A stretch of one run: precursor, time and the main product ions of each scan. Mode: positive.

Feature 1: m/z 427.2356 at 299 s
269.062 [999]
409.203 [550]
369.086 [402]
345.041 [315]
410.178 [264]
343.022 [254]
334.041 [228]
382.912 [220]
287.100 [157]
346.179 [155]
325.781 [120]
369.973 [116]
129.044 [112]
391.163 [111]

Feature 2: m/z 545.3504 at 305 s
487.114 [999]
485.083 [527]
488.123 [332]
501.154 [329]
489.305 [214]
469.368 [188]
486.318 [188]
490.087 [185]
483.199 [168]
528.341 [151]
371.172 [140]
455.186 [119]
442.879 [118]
526.661 [117]

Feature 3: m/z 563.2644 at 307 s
507.196 [999]
505.139 [128]
503.005 [107]
545.287 [103]
480.950 [70]
536.958 [64]
546.164 [52]
516.408 [49]
519.078 [46]
521.013 [40]

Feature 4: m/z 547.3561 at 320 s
530.362 [999]
529.391 [571]
488.519 [314]
487.321 [312]
362.294 [255]
462.889 [233]
489.308 [221]
538.636 [193]
515.103 [175]
502.818 [171]
371.201 [157]
531.707 [136]
420.733 [129]
465.143 [125]

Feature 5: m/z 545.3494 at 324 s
478.409 [999]
357.055 [221]
462.846 [160]
527.352 [119]
460.213 [92]
492.422 [90]
500.914 [85]
324.150 [79]
461.077 [78]
402.005 [75]
464.058 [65]
345.286 [65]
504.210 [60]
371.104 [47]

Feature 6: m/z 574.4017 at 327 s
556.359 [999]
487.320 [829]
507.289 [754]
557.425 [310]
444.346 [309]
508.229 [308]
515.203 [249]
516.508 [202]
462.564 [172]
489.181 [145]
514.076 [143]
490.075 [139]
530.308 [130]
531.212 [127]

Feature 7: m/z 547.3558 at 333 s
530.436 [999]
529.426 [655]
488.257 [383]
487.243 [383]
462.997 [175]
503.087 [161]
489.223 [152]
538.511 [114]
505.139 [107]
362.158 [93]
446.954 [92]
492.236 [91]
541.269 [86]
459.158 [84]

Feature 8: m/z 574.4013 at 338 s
487.287 [999]
515.375 [773]
556.453 [667]
557.225 [263]
462.153 [247]
516.348 [235]
489.011 [169]
431.208 [152]
444.355 [112]
517.982 [107]
512.065 [90]
471.130 [73]
510.799 [73]
553.321 [72]

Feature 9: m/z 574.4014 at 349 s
487.218 [999]
520.433 [587]
556.477 [523]
557.440 [418]
524.883 [312]
431.224 [301]
461.357 [184]
559.374 [175]
441.291 [143]
514.266 [117]
515.265 [115]
489.107 [111]
562.826 [111]
534.401 [108]

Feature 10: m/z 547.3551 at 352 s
530.311 [999]
538.297 [748]
487.164 [722]
529.402 [502]
488.298 [343]
402.044 [196]
475.666 [169]
538.948 [133]
434.352 [100]
500.489 [96]
521.482 [78]
491.418 [78]
301.167 [75]
431.248 [73]

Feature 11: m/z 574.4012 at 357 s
487.263 [999]
557.494 [166]
556.453 [145]
431.317 [113]
524.869 [99]
489.871 [95]
488.088 [70]
512.034 [45]

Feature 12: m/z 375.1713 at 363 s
319.110 [999]
375.172 [665]
263.047 [474]

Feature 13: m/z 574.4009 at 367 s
487.252 [999]
431.300 [417]
481.422 [214]
488.276 [84]

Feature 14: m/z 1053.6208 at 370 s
995.673 [999]
509.307 [910]
567.338 [827]
994.703 [125]
993.798 [106]
997.598 [91]
568.203 [51]

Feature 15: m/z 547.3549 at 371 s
375.150 [999]
142.132 [189]
113.847 [174]
227.810 [173]
436.364 [173]
265.073 [172]
121.148 [168]
263.029 [163]
235.747 [145]

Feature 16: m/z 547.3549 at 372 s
488.296 [999]
487.420 [786]
530.451 [222]
529.463 [161]
232.251 [143]
134.142 [86]
489.135 [82]
341.205 [82]
431.283 [81]
184.062 [80]
432.167 [73]
324.174 [67]
280.174 [62]
491.141 [42]

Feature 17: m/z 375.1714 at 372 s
319.110 [999]
375.172 [645]
263.047 [441]

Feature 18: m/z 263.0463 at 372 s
245.217 [999]
132.150 [311]
181.081 [285]
184.890 [172]
244.245 [93]
147.040 [78]
168.947 [75]
217.278 [73]
165.162 [73]
133.171 [70]
205.172 [69]
109.089 [56]
175.174 [52]
183.060 [51]

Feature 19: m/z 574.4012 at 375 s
487.329 [999]
431.247 [614]
481.268 [206]
516.441 [199]
556.649 [108]
515.165 [107]
534.406 [106]
482.080 [104]
539.302 [95]
499.059 [88]
389.432 [80]
451.122 [62]
490.158 [55]
472.838 [52]

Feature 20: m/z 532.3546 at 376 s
375.172 [999]
431.235 [922]
487.297 [341]
532.348 [72]

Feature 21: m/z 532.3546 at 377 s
487.289 [999]
431.217 [233]

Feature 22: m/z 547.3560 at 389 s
530.386 [999]
538.369 [254]
529.187 [229]
489.164 [151]
503.020 [139]
464.965 [132]
487.098 [128]
515.077 [122]
505.278 [104]
462.939 [95]
208.019 [86]
490.152 [82]
483.361 [66]
371.161 [65]

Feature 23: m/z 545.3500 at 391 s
184.036 [999]
527.310 [538]
185.178 [324]
463.152 [268]
536.999 [175]
487.072 [160]
526.429 [122]
426.834 [119]
538.961 [117]
359.271 [110]
428.840 [90]
503.144 [82]
326.274 [71]
521.248 [64]

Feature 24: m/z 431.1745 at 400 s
375.119 [999]
335.152 [587]
271.177 [205]
431.173 [171]
319.029 [127]
279.093 [98]
241.259 [98]
215.202 [77]
320.913 [64]
353.211 [40]

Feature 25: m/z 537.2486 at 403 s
437.255 [999]
520.132 [452]
455.024 [201]
395.315 [187]
519.130 [163]
479.147 [145]
504.078 [137]
528.236 [111]
477.122 [103]
453.148 [88]
479.868 [61]
282.137 [57]
528.849 [51]
478.236 [50]

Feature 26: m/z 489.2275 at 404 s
433.189 [999]
432.233 [337]
471.301 [236]
431.262 [223]
472.300 [159]
377.183 [130]
210.065 [106]
429.175 [92]
404.964 [68]
404.065 [67]
407.055 [66]
445.055 [61]
430.286 [56]
446.812 [55]

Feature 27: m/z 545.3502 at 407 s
473.817 [999]
485.177 [171]
468.035 [112]
527.314 [109]
463.078 [51]
487.311 [41]

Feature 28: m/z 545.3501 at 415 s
527.344 [999]
487.177 [863]
462.932 [552]
528.110 [433]
485.224 [431]
536.748 [395]
468.155 [313]
460.995 [308]
501.042 [286]
459.993 [250]
345.049 [219]
486.013 [189]
503.323 [187]
474.954 [183]

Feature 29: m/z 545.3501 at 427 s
359.268 [999]
527.082 [570]
485.209 [568]
487.294 [539]
528.144 [436]
460.850 [380]
489.351 [347]
463.094 [336]
460.057 [246]
501.006 [210]
529.190 [209]
486.038 [184]
473.555 [143]
360.145 [139]

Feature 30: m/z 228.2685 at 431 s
228.268 [999]
186.058 [6]

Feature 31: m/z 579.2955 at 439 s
465.179 [999]
409.118 [916]
433.154 [691]
259.013 [441]
387.193 [428]
377.091 [354]
331.131 [303]
213.052 [261]
128.954 [156]
179.046 [64]
365.321 [59]
216.196 [56]
164.921 [55]
423.046 [54]

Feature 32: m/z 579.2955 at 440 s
465.154 [999]
523.209 [223]
521.104 [104]
301.186 [52]
409.099 [52]

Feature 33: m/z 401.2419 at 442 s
173.033 [999]
132.007 [172]
156.007 [118]
343.189 [118]

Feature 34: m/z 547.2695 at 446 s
184.073 [999]
433.155 [209]
185.077 [193]
128.953 [140]
250.179 [57]
243.288 [50]
473.740 [43]
465.243 [43]
91.926 [42]
377.077 [41]

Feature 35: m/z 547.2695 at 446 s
529.364 [999]
530.366 [684]
184.111 [577]
528.331 [547]
487.227 [422]
489.175 [203]
242.231 [186]
490.254 [172]
465.075 [123]
433.297 [122]
488.197 [117]
491.162 [77]
471.440 [77]
462.186 [73]

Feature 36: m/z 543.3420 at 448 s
487.162 [999]
280.994 [150]
133.101 [121]
128.953 [108]
431.093 [63]
376.947 [57]
518.671 [51]
479.395 [46]
95.945 [45]
369.711 [40]

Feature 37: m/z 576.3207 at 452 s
433.082 [999]
518.307 [992]
517.331 [145]
349.179 [74]
491.153 [65]
520.263 [56]
435.350 [48]
559.293 [43]
495.129 [43]
516.112 [42]
519.459 [40]

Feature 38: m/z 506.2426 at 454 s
489.159 [999]
268.271 [535]
448.270 [116]
425.214 [79]
421.137 [72]
446.421 [71]
283.310 [53]
419.333 [52]
433.122 [52]
447.297 [46]
365.397 [45]
461.393 [43]
487.511 [40]

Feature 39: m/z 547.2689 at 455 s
491.186 [999]
529.449 [369]
530.523 [183]
487.306 [151]
528.388 [108]
488.333 [68]
465.179 [57]

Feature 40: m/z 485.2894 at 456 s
133.059 [999]
351.163 [401]
333.167 [160]
169.053 [160]
147.034 [80]
335.157 [75]
187.089 [62]
467.249 [60]
279.119 [42]

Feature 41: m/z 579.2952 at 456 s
259.013 [999]
213.052 [608]
465.181 [524]
104.107 [296]
409.116 [125]
195.041 [96]
164.920 [80]
217.104 [76]
437.194 [65]
128.953 [63]
504.311 [60]
448.245 [58]
121.927 [51]
189.852 [51]

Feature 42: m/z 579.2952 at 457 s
465.160 [999]
523.193 [808]
521.291 [281]
520.605 [157]
519.326 [101]
497.139 [50]

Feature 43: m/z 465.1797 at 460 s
258.961 [999]
409.102 [300]
213.001 [257]

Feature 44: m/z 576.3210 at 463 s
518.296 [999]
559.385 [568]
491.045 [500]
520.273 [340]
433.202 [321]
558.222 [319]
517.499 [287]
519.138 [277]
492.198 [262]
495.163 [256]
516.451 [212]
540.209 [128]
530.332 [90]
536.354 [89]

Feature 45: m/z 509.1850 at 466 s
453.116 [999]
335.215 [365]
321.078 [198]
271.123 [140]
279.138 [135]
424.069 [133]
449.114 [130]
451.187 [127]
450.221 [122]
327.316 [111]
397.003 [110]
479.216 [88]
491.296 [87]
492.249 [77]

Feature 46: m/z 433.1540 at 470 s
377.066 [999]
335.178 [512]
320.941 [383]
415.236 [247]
279.149 [246]
433.159 [212]
322.954 [196]
374.913 [180]
244.993 [125]
282.233 [91]
215.119 [87]
283.248 [83]
275.241 [69]
424.803 [62]

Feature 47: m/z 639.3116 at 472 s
583.249 [999]
527.186 [276]
582.246 [213]
639.311 [174]
526.184 [140]
394.089 [76]
395.092 [61]
393.086 [48]

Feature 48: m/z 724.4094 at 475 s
637.411 [999]
707.510 [207]
621.120 [143]
639.252 [139]
695.640 [138]
706.408 [92]
694.165 [73]
626.744 [70]
184.110 [70]
656.157 [62]
619.339 [59]
678.402 [57]
668.489 [56]
441.170 [46]

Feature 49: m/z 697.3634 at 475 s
659.322 [999]
637.258 [374]
660.333 [274]
638.371 [161]
688.331 [108]
573.293 [48]

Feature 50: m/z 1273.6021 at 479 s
581.243 [999]
637.306 [284]
525.176 [245]
393.085 [97]
526.162 [47]

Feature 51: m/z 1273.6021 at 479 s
637.252 [999]
581.190 [404]
525.147 [146]

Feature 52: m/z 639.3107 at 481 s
583.249 [999]
527.186 [293]
582.246 [224]
639.311 [160]
526.184 [127]
394.090 [75]
395.092 [73]
393.086 [43]

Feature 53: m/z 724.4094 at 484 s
637.354 [999]
666.138 [929]
659.422 [741]
695.459 [689]
706.434 [587]
638.632 [572]
707.500 [560]
400.358 [494]
625.703 [480]
581.480 [409]
640.327 [338]
620.433 [329]
618.619 [298]
384.856 [278]

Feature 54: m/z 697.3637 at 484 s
659.400 [999]
637.397 [442]
638.376 [238]
660.462 [192]
599.611 [181]
680.304 [65]
612.040 [60]
573.298 [57]
490.901 [57]
581.687 [48]
639.317 [47]
551.259 [46]
629.033 [45]
667.055 [43]

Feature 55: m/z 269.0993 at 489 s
251.275 [999]
187.082 [198]
209.224 [195]
252.284 [175]
210.260 [163]
233.290 [131]
215.272 [62]
111.047 [57]
177.118 [51]
108.123 [46]
207.258 [40]

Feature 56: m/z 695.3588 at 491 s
610.314 [999]
677.368 [105]
597.547 [71]
636.020 [48]
651.089 [46]
637.198 [44]

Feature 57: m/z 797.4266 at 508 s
739.399 [999]
655.389 [677]
721.291 [589]
637.312 [572]
713.259 [457]
779.432 [240]
715.006 [216]
754.734 [184]
762.145 [179]
609.317 [165]
737.510 [164]
712.270 [138]
738.394 [124]
740.308 [119]

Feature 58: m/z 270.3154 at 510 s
252.257 [999]
253.278 [400]
211.222 [330]
212.258 [183]
184.880 [138]
214.202 [113]
158.204 [90]
61.919 [59]
96.108 [53]

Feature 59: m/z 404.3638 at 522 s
285.270 [999]
404.364 [679]
284.267 [579]
283.263 [258]
128.954 [60]

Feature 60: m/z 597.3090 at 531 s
455.126 [999]
507.531 [820]
515.233 [362]
578.683 [300]
537.142 [290]
538.566 [281]
555.465 [265]
541.657 [256]
512.914 [250]
539.212 [245]
553.262 [211]
490.501 [207]
512.054 [184]
588.611 [182]

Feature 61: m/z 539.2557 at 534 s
483.139 [999]
158.994 [496]
230.994 [345]
253.009 [172]
174.928 [153]
130.990 [57]

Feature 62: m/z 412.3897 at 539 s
311.294 [999]
301.140 [268]
295.194 [166]
128.953 [157]
189.015 [86]
268.892 [53]

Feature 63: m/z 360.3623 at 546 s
301.100 [999]
343.215 [591]
302.333 [466]
342.282 [442]
325.368 [317]
275.155 [252]
269.300 [237]
300.180 [218]
81.079 [173]
208.068 [165]
305.234 [141]
193.162 [136]
310.719 [112]
303.262 [108]

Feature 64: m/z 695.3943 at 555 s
637.341 [999]
581.279 [318]
695.393 [151]
353.188 [143]
613.410 [60]
417.190 [56]

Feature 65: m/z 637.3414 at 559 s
637.342 [999]
353.188 [941]
581.283 [897]
525.222 [193]
165.031 [126]
297.125 [107]
581.201 [78]
241.062 [68]
525.156 [45]

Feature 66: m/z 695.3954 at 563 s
637.339 [999]
581.276 [193]
128.953 [113]
695.392 [104]
353.187 [92]
666.959 [63]
496.813 [47]
362.130 [45]
301.072 [45]
274.711 [42]

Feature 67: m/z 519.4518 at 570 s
459.247 [999]
461.281 [888]
501.395 [570]
477.374 [545]
434.944 [485]
436.952 [481]
502.326 [477]
434.015 [460]
513.365 [432]
438.124 [306]
446.215 [278]
281.304 [209]
483.267 [196]
385.413 [186]

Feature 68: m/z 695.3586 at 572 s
460.257 [999]
461.260 [504]
504.283 [173]
502.268 [89]
218.195 [66]
629.189 [64]
585.267 [57]
396.264 [57]
250.200 [56]
158.047 [54]
496.815 [51]
358.905 [50]

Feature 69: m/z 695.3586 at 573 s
637.225 [999]
460.288 [974]
504.267 [769]
502.284 [568]
597.583 [400]
613.421 [389]
461.276 [378]
503.327 [367]
610.185 [345]
505.315 [324]
677.230 [312]
457.266 [190]
633.373 [163]
612.768 [145]

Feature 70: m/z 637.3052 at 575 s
581.232 [999]
393.064 [912]
337.009 [308]
525.181 [265]
469.122 [242]
413.032 [126]
449.146 [96]
363.133 [77]

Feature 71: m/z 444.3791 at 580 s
173.033 [999]
128.954 [218]
132.007 [171]
386.238 [134]
174.027 [120]
174.039 [117]
156.005 [81]
186.221 [72]
382.804 [67]
394.172 [63]
335.334 [62]
273.757 [61]
211.061 [61]
279.692 [55]

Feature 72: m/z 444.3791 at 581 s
426.393 [999]
427.197 [567]
386.145 [407]
385.168 [357]
359.022 [304]
387.183 [244]
325.276 [231]
173.066 [208]
384.005 [204]
174.134 [203]
401.062 [157]
370.358 [153]
257.219 [137]
363.025 [121]

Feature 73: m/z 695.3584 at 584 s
613.310 [999]
597.674 [888]
611.287 [669]
685.208 [661]
610.117 [656]
635.392 [556]
678.723 [425]
638.746 [379]
575.503 [279]
668.976 [245]
614.392 [226]
687.433 [215]
675.387 [215]
637.344 [212]

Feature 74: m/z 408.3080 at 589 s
250.178 [999]
266.173 [483]
267.176 [309]
248.163 [243]
408.306 [188]
268.178 [161]
249.165 [153]
128.953 [136]
150.089 [121]
221.175 [115]
164.104 [115]
390.298 [112]
178.120 [110]
206.151 [105]

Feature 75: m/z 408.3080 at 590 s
250.121 [999]
221.108 [847]
266.104 [739]
362.278 [587]
249.094 [263]
406.249 [181]
220.109 [159]
222.204 [155]
248.091 [93]
334.331 [57]
294.068 [52]
390.269 [45]
267.119 [45]

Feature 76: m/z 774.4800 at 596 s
756.018 [999]
693.061 [770]
716.226 [761]
689.985 [719]
692.100 [712]
688.978 [684]
714.201 [659]
589.475 [617]
715.097 [540]
757.642 [444]
717.017 [400]
730.499 [378]
698.362 [359]
604.225 [355]

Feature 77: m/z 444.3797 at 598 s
426.365 [999]
325.281 [386]
387.126 [351]
429.048 [344]
362.979 [340]
386.243 [289]
427.182 [223]
358.416 [205]
359.116 [190]
360.002 [164]
175.119 [162]
401.124 [143]
301.252 [115]
436.050 [111]

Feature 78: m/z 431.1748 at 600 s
375.111 [999]
161.016 [748]
311.270 [546]
319.031 [427]
225.008 [423]
335.168 [256]
179.051 [164]
312.275 [143]
320.926 [108]
413.286 [74]
279.059 [66]
243.033 [62]
357.178 [51]
255.157 [49]

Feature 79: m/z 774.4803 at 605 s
693.200 [999]
689.042 [955]
757.114 [816]
689.983 [677]
714.431 [673]
692.268 [594]
589.690 [474]
716.886 [338]
653.393 [326]
731.171 [281]
757.916 [260]
756.190 [258]
716.033 [246]
740.063 [226]

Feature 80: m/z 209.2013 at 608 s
191.153 [999]
149.079 [812]
167.029 [561]
182.204 [505]
139.145 [444]
153.151 [95]
151.137 [70]
145.108 [48]
193.082 [45]
111.017 [44]

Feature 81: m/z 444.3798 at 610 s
173.033 [999]
175.029 [221]
132.006 [185]
174.039 [139]
386.236 [116]
174.027 [111]
128.954 [94]
156.007 [88]
311.295 [72]
134.002 [45]
191.044 [42]

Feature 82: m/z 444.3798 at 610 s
173.031 [999]
175.038 [778]
386.431 [707]
426.497 [620]
359.067 [412]
387.163 [303]
427.393 [277]
311.335 [273]
385.158 [267]
174.086 [260]
429.058 [230]
384.158 [169]
158.030 [137]
363.103 [135]

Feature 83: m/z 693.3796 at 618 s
675.139 [999]
676.311 [945]
504.304 [921]
611.092 [833]
612.143 [798]
635.564 [735]
608.097 [683]
650.164 [543]
569.404 [441]
609.074 [413]
637.804 [379]
578.589 [354]
505.223 [347]
183.926 [341]

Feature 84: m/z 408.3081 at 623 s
362.302 [999]
250.224 [825]
266.202 [799]
221.175 [708]
390.384 [363]
391.307 [273]
327.016 [255]
294.204 [230]
249.133 [228]
220.233 [211]
350.260 [178]
222.201 [175]
295.088 [154]
348.086 [148]

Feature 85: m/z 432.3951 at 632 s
313.301 [999]
312.298 [853]
432.395 [699]
311.294 [276]

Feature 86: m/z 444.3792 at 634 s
311.292 [999]
427.221 [579]
426.283 [552]
362.876 [549]
359.055 [548]
386.158 [547]
429.117 [539]
386.908 [492]
385.029 [383]
384.152 [321]
360.001 [260]
301.241 [240]
399.267 [236]
403.119 [202]

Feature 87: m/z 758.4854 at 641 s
673.144 [999]
281.081 [595]
740.384 [456]
702.403 [418]
700.759 [396]
699.758 [394]
698.530 [336]
676.104 [283]
674.172 [266]
503.163 [253]
184.108 [227]
677.245 [211]
739.352 [197]
219.172 [194]

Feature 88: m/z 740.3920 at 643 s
550.335 [999]
723.495 [823]
722.468 [579]
655.119 [432]
681.524 [366]
659.245 [360]
309.358 [352]
549.395 [299]
656.314 [241]
683.178 [237]
696.999 [227]
696.218 [199]
552.517 [164]
680.483 [162]

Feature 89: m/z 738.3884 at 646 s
520.277 [999]
302.111 [848]
548.251 [818]
184.074 [292]
219.174 [258]
128.954 [250]
229.099 [249]
585.285 [140]
165.134 [129]
332.346 [127]
575.862 [123]
117.151 [120]
99.994 [114]
212.221 [113]

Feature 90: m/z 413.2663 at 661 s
301.077 [999]
302.138 [185]
355.252 [69]
395.280 [60]
189.026 [52]
396.306 [42]

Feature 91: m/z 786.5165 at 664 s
705.501 [999]
701.186 [627]
729.381 [515]
704.206 [393]
727.677 [366]
184.052 [330]
726.258 [287]
769.486 [287]
728.565 [283]
702.193 [244]
768.457 [229]
601.438 [191]
764.657 [178]
743.271 [168]

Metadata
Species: Homo sapiens
Mass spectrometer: LTQ Orbitrap Velos
Treatment: mock infection
Time: 48 h post infection
Material: cultured cells (lipid extract)
Strain: Huh7 cell line
Method: positive ion mode lipidomics, LC-MS/MS
Data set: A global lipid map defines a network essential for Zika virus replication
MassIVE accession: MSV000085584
